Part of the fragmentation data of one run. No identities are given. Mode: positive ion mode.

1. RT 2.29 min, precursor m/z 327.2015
125.136; 365 | 131.092; 161 | 133.086; 549 | 134.098; 138 | 152.935; 184 | 169.131; 192 | 209.124; 288 | 221.133; 150 | 250.077; 135 | 251.001; 207 | 264.090; 165 | 265.144; 146 | 269.093; 211 | 279.044; 127 | 280.163; 161 | 283.177; 292 | 293.134; 161 | 303.182; 173 | 309.148; 342 | 309.277; 207 | 312.141; 111 | 325.153; 473 | 325.200; 158 | 325.228; 204 | 327.205; 999

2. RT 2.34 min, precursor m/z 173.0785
102.059; 92 | 132.076; 39 | 132.103; 118 | 149.938; 127 | 155.107; 199 | 173.077; 999

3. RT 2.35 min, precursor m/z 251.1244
110.976; 129 | 117.092; 127 | 159.081; 133 | 165.089; 105 | 233.111; 54 | 233.146; 77 | 251.122; 999

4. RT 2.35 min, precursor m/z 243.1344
86.098; 132 | 97.063; 121 | 98.108; 181 | 99.078; 100 | 108.047; 125 | 130.055; 144 | 132.103; 130 | 133.107; 160 | 165.051; 107 | 169.081; 100 | 179.177; 149 | 197.125; 358 | 207.166; 53 | 209.149; 84 | 224.142; 112 | 225.143; 58 | 227.130; 142 | 243.138; 999

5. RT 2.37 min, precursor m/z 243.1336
84.043; 470 | 95.090; 705 | 132.097; 309 | 163.143; 294 | 180.110; 353 | 188.088; 426 | 197.129; 999 | 207.139; 690 | 209.154; 375 | 227.127; 463 | 229.065; 338

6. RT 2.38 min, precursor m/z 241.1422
91.043; 651 | 95.088; 825 | 132.098; 534 | 149.098; 511 | 156.007; 755 | 165.075; 953 | 181.054; 685 | 181.128; 999 | 181.199; 732 | 183.173; 616 | 199.095; 418 | 205.191; 732 | 207.136; 895 | 211.135; 523 | 223.098; 697 | 223.166; 709 | 236.138; 743

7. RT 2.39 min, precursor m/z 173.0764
83.012; 694 | 116.972; 569 | 126.056; 999 | 128.107; 860 | 145.098; 999 | 154.123; 791 | 155.170; 402 | 157.086; 194

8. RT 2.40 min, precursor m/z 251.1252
86.097; 220 | 93.070; 202 | 101.059; 166 | 165.126; 217 | 177.097; 163 | 195.136; 175 | 197.112; 169 | 204.171; 250 | 215.129; 103 | 217.095; 190 | 219.079; 94 | 231.098; 229 | 235.098; 172 | 235.213; 253 | 246.102; 115 | 249.236; 253 | 251.123; 999

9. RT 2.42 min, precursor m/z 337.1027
143.122; 999 | 173.140; 731 | 183.104; 634 | 183.153; 585 | 185.092; 865 | 227.156; 926 | 237.145; 585 | 311.194; 378 | 335.258; 975

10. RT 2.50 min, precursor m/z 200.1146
91.038; 999 | 91.052; 504 | 92.045; 417 | 113.104; 591 | 173.090; 425 | 176.983; 304 | 183.122; 451

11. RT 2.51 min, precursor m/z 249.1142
111.083; 93 | 115.079; 274 | 147.082; 110 | 158.099; 230 | 161.065; 376 | 170.992; 155 | 175.084; 199 | 175.147; 124 | 176.059; 336 | 185.074; 181 | 190.035; 239 | 193.130; 230 | 195.059; 110 | 203.070; 221 | 204.076; 279 | 205.083; 380 | 213.106; 155 | 215.092; 221 | 233.115; 274 | 237.133; 314 | 249.111; 999

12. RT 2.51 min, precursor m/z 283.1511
83.086; 104 | 111.120; 109 | 153.132; 63 | 166.140; 45 | 181.086; 125 | 181.128; 97 | 191.068; 71 | 200.116; 71 | 223.139; 87 | 226.218; 64 | 231.096; 59 | 240.900; 74 | 243.232; 85 | 243.966; 75 | 246.230; 68 | 247.233; 43 | 261.239; 163 | 265.144; 143 | 265.240; 135 | 267.188; 71 | 283.150; 999

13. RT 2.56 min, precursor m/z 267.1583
84.039; 166 | 93.071; 241 | 139.071; 230 | 162.133; 166 | 174.096; 309 | 176.079; 166 | 192.134; 124 | 207.061; 256 | 207.765; 45 | 215.032; 128 | 216.075; 245 | 232.168; 106 | 249.113; 999 | 249.148; 211 | 250.124; 226 | 251.130; 286 | 251.184; 264

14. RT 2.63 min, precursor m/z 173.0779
76.040; 110 | 105.072; 98 | 109.102; 160 | 111.077; 164 | 114.069; 126 | 173.077; 999

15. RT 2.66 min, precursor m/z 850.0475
163.042; 51 | 173.026; 42 | 221.949; 75 | 250.110; 64 | 251.928; 66 | 319.927; 54 | 327.124; 66 | 392.108; 75 | 409.169; 44 | 412.936; 62 | 439.995; 52 | 450.971; 63 | 453.966; 51 | 461.995; 56 | 523.941; 44 | 536.141; 60 | 543.966; 67 | 550.142; 42 | 557.112; 44 | 584.025; 79 | 605.244; 45 | 606.241; 91 | 622.181; 57 | 655.985; 74 | 673.126; 45 | 675.993; 142 | 693.976; 44 | 765.965; 112 | 766.019; 42 | 767.961; 48 | 805.243; 65 | 808.005; 999 | 808.330; 67 | 809.002; 236 | 810.024; 80 | 850.043; 653

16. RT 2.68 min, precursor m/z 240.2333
85.066; 100 | 99.044; 209 | 135.115; 81 | 167.068; 92 | 177.163; 125 | 183.095; 98 | 185.157; 92 | 201.186; 100 | 210.140; 104 | 223.123; 102 | 223.204; 194 | 240.235; 999

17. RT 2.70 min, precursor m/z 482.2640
166.085; 60 | 181.045; 67 | 181.079; 61 | 191.072; 57 | 202.111; 45 | 224.009; 66 | 228.071; 96 | 235.160; 84 | 243.974; 51 | 253.145; 43 | 259.082; 86 | 263.134; 54 | 267.134; 57 | 275.077; 65 | 277.081; 37 | 281.141; 46 | 283.161; 35 | 321.129; 65 | 326.209; 40 | 329.074; 44 | 371.075; 56 | 385.754; 48 | 389.194; 50 | 429.192; 61 | 445.073; 53 | 466.179; 43 | 476.270; 33 | 482.266; 999

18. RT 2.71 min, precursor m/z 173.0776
99.045; 138 | 139.077; 188 | 140.997; 130 | 157.119; 123 | 173.076; 999

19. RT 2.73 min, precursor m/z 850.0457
181.051; 72 | 221.947; 55 | 227.929; 58 | 231.083; 90 | 245.939; 66 | 248.918; 53 | 250.120; 74 | 254.966; 87 | 276.966; 50 | 297.931; 50 | 299.927; 51 | 309.149; 73 | 313.149; 59 | 319.921; 118 | 341.933; 46 | 357.947; 42 | 388.972; 61 | 413.222; 49 | 416.959; 54 | 445.088; 42 | 451.948; 70 | 468.201; 46 | 475.156; 43 | 485.156; 61 | 491.948; 55 | 575.193; 54 | 583.977; 66 | 592.184; 43 | 656.945; 101 | 675.988; 125 | 676.984; 75 | 765.940; 62 | 807.996; 999 | 808.999; 168 | 810.027; 49 | 850.047; 318

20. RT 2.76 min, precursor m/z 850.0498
161.033; 43 | 227.924; 146 | 230.934; 63 | 238.954; 37 | 245.942; 100 | 246.929; 67 | 250.112; 51 | 251.029; 38 | 258.044; 39 | 259.132; 46 | 272.909; 37 | 295.122; 34 | 299.933; 40 | 321.019; 47 | 337.943; 37 | 359.951; 82 | 391.936; 38 | 431.950; 37 | 452.932; 43 | 459.280; 48 | 471.952; 39 | 492.126; 36 | 506.129; 35 | 533.112; 47 | 543.972; 95 | 559.967; 36 | 563.951; 39 | 648.049; 53 | 655.975; 62 | 675.977; 43 | 676.968; 35 | 679.111; 39 | 808.003; 999 | 809.012; 65 | 810.002; 35 | 850.056; 379

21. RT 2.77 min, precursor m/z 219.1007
121.097; 207 | 125.985; 189 | 159.080; 200 | 160.083; 164 | 161.092; 125 | 174.068; 353 | 189.094; 161 | 201.091; 239 | 219.099; 999

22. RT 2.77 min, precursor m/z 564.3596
89.060; 412 | 133.088; 626 | 167.071; 121 | 173.081; 296 | 177.116; 357 | 199.108; 198 | 202.103; 318 | 217.084; 99 | 221.144; 258 | 225.101; 192 | 227.121; 192 | 250.124; 373 | 275.204; 176 | 281.143; 423 | 283.152; 247 | 311.143; 329 | 325.159; 450 | 340.190; 187 | 346.867; 104 | 346.907; 110 | 347.396; 60 | 352.896; 209 | 395.139; 274 | 421.192; 214 | 425.104; 220 | 455.316; 236 | 489.297; 214 | 503.310; 143 | 505.124; 209 | 518.305; 137 | 545.301; 214 | 547.327; 999 | 548.337; 280 | 554.447; 148 | 562.240; 198 | 564.364; 944

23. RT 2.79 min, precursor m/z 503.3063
129.054; 122 | 133.084; 662 | 134.091; 151 | 175.095; 131 | 177.108; 802 | 181.051; 262 | 182.051; 276 | 194.044; 158 | 196.004; 118 | 210.077; 84 | 219.124; 104 | 221.141; 210 | 222.147; 127 | 238.120; 249 | 259.168; 79 | 261.110; 120 | 265.161; 176 | 267.150; 124 | 283.174; 127 | 286.140; 79 | 289.084; 77 | 294.194; 93 | 297.372; 102 | 299.071; 136 | 309.196; 97 | 314.102; 158 | 327.201; 230 | 343.104; 267 | 345.095; 124 | 424.290; 63 | 443.173; 86 | 445.145; 124 | 445.172; 81 | 459.146; 151 | 461.141; 63 | 503.301; 999

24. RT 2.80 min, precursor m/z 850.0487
221.042; 36 | 228.917; 58 | 231.128; 37 | 237.985; 75 | 246.010; 36 | 258.109; 36 | 261.947; 42 | 271.922; 59 | 289.968; 36 | 297.930; 50 | 299.935; 37 | 303.014; 36 | 348.974; 44 | 357.943; 36 | 359.949; 38 | 379.029; 49 | 411.962; 41 | 425.112; 38 | 452.944; 38 | 461.993; 38 | 471.296; 36 | 471.958; 80 | 498.979; 48 | 519.141; 59 | 522.556; 54 | 523.944; 82 | 524.950; 54 | 543.988; 51 | 563.968; 47 | 564.003; 35 | 564.977; 37 | 594.977; 44 | 675.977; 165 | 807.997; 999 | 808.983; 73 | 850.045; 260

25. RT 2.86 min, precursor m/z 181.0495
87.042; 161 | 93.034; 152 | 95.048; 95 | 99.046; 106 | 110.034; 115 | 123.041; 101 | 152.108; 120 | 153.054; 78 | 171.069; 49 | 181.051; 999

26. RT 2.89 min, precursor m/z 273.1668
91.040; 113 | 111.119; 370 | 128.105; 113 | 128.145; 115 | 133.098; 172 | 157.087; 196 | 159.110; 196 | 183.094; 83 | 187.075; 124 | 192.182; 161 | 211.069; 134 | 230.029; 132 | 249.041; 156 | 257.207; 191 | 271.146; 59 | 271.261; 102 | 273.167; 999

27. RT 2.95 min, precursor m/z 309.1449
99.076; 34 | 133.084; 22 | 137.056; 28 | 139.051; 25 | 163.115; 32 | 175.053; 15 | 186.005; 15 | 193.091; 33 | 197.135; 21 | 204.085; 31 | 209.115; 18 | 212.011; 22 | 229.100; 8 | 250.107; 31 | 251.159; 19 | 269.241; 24 | 271.152; 24 | 273.187; 17 | 285.171; 6 | 289.191; 15 | 291.138; 95 | 307.148; 121 | 309.144; 999

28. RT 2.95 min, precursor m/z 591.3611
89.063; 344 | 133.086; 510 | 167.068; 195 | 175.094; 224 | 177.115; 485 | 178.122; 240 | 183.094; 162 | 185.120; 145 | 201.035; 216 | 236.015; 174 | 246.067; 182 | 256.096; 178 | 263.144; 153 | 267.161; 344 | 283.182; 137 | 293.148; 249 | 309.145; 299 | 327.199; 224 | 331.129; 133 | 331.153; 100 | 337.107; 240 | 353.219; 187 | 388.122; 137 | 397.238; 232 | 398.248; 153 | 445.174; 216 | 484.318; 166 | 489.291; 120 | 494.291; 104 | 509.262; 124 | 545.373; 182 | 555.148; 203 | 555.336; 141 | 572.216; 104 | 589.233; 145 | 591.364; 999

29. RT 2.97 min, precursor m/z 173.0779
95.085; 102 | 151.004; 99 | 157.086; 86 | 173.077; 999

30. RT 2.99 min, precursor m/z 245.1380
97.098; 45 | 98.106; 83 | 115.078; 57 | 125.094; 64 | 154.098; 59 | 169.044; 81 | 171.099; 104 | 189.115; 126 | 199.005; 70 | 204.063; 57 | 207.132; 72 | 221.058; 34 | 227.128; 51 | 229.124; 53 | 243.151; 37 | 245.135; 999

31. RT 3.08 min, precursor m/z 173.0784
97.104; 83 | 109.102; 119 | 127.113; 66 | 145.061; 90 | 155.108; 146 | 171.043; 51 | 173.079; 999

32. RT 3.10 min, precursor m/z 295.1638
93.072; 211 | 113.095; 206 | 139.052; 316 | 161.063; 165 | 165.121; 96 | 171.098; 151 | 175.021; 116 | 189.016; 139 | 211.097; 87 | 219.138; 232 | 235.081; 156 | 237.865; 35 | 239.121; 168 | 259.091; 125 | 273.030; 122 | 276.810; 55 | 278.195; 240 | 289.117; 139 | 293.210; 98 | 295.161; 999

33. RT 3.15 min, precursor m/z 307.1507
99.050; 113 | 111.117; 115 | 133.103; 130 | 157.050; 142 | 166.087; 159 | 167.109; 122 | 177.125; 122 | 195.083; 82 | 226.156; 118 | 241.906; 41 | 243.096; 122 | 274.167; 84 | 289.273; 86 | 291.137; 449 | 291.246; 101 | 305.256; 118 | 307.155; 999

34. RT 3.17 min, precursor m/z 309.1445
99.084; 66 | 117.067; 54 | 121.042; 49 | 157.108; 49 | 164.117; 96 | 173.154; 56 | 177.127; 52 | 183.110; 79 | 185.091; 56 | 196.131; 49 | 211.073; 48 | 211.166; 40 | 217.107; 44 | 221.062; 30 | 231.169; 31 | 248.135; 41 | 267.145; 31 | 273.189; 43 | 274.045; 53 | 275.129; 44 | 275.199; 54 | 278.031; 35 | 289.149; 61 | 291.132; 864 | 292.135; 203 | 307.147; 212 | 309.147; 999

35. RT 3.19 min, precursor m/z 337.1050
141.090; 71 | 145.095; 86 | 172.093; 51 | 173.083; 208 | 181.045; 67 | 248.119; 68 | 262.149; 72 | 273.244; 76 | 277.170; 68 | 279.151; 42 | 283.153; 153 | 285.139; 79 | 301.161; 47 | 324.056; 58 | 335.179; 194 | 335.223; 61 | 337.108; 999

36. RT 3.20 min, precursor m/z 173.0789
95.083; 60 | 155.103; 29 | 167.961; 127 | 173.077; 999

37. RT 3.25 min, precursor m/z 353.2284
121.040; 30 | 191.070; 35 | 191.175; 13 | 207.100; 34 | 211.100; 42 | 222.066; 38 | 253.100; 7 | 294.097; 28 | 296.102; 25 | 310.024; 25 | 315.159; 27 | 319.145; 26 | 319.176; 18 | 322.178; 28 | 328.160; 28 | 329.188; 38 | 333.203; 20 | 335.216; 23 | 336.228; 29 | 351.174; 39 | 351.215; 111 | 353.228; 999

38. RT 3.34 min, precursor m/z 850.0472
151.077; 58 | 162.067; 75 | 165.046; 66 | 165.944; 46 | 192.073; 49 | 248.117; 49 | 249.114; 54 | 288.091; 50 | 297.930; 141 | 307.979; 46 | 311.189; 69 | 317.926; 68 | 324.080; 51 | 331.086; 49 | 331.112; 73 | 339.122; 59 | 341.905; 61 | 367.206; 47 | 367.959; 44 | 401.130; 45 | 411.932; 90 | 431.958; 63 | 471.963; 46 | 478.266; 48 | 485.981; 50 | 519.132; 68 | 613.185; 45 | 639.086; 63 | 655.969; 47 | 675.979; 241 | 693.985; 68 | 696.994; 50 | 765.961; 48 | 808.002; 999 | 809.010; 269 | 810.002; 65

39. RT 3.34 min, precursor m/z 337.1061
151.096; 180 | 213.082; 255 | 215.880; 165 | 222.085; 290 | 259.087; 180 | 263.165; 364 | 267.128; 235 | 291.153; 137 | 295.212; 239 | 313.155; 192 | 333.221; 118 | 335.187; 396 | 335.213; 321 | 337.103; 999

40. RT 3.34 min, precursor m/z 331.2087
105.030; 91 | 129.907; 35 | 132.081; 66 | 142.093; 59 | 145.104; 92 | 149.059; 374 | 191.103; 61 | 213.003; 53 | 225.222; 69 | 252.101; 47 | 260.116; 66 | 261.996; 91 | 279.140; 73 | 295.144; 47 | 297.137; 64 | 297.202; 85 | 315.126; 51 | 315.297; 42 | 322.104; 39 | 329.222; 53 | 331.212; 999

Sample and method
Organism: Homo sapiens
MS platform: maXis
Preparation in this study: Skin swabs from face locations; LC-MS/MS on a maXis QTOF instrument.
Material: facial skin swab
Treatment: Colgate facial cleanser
Time: day 14, 88 hours after use
Title: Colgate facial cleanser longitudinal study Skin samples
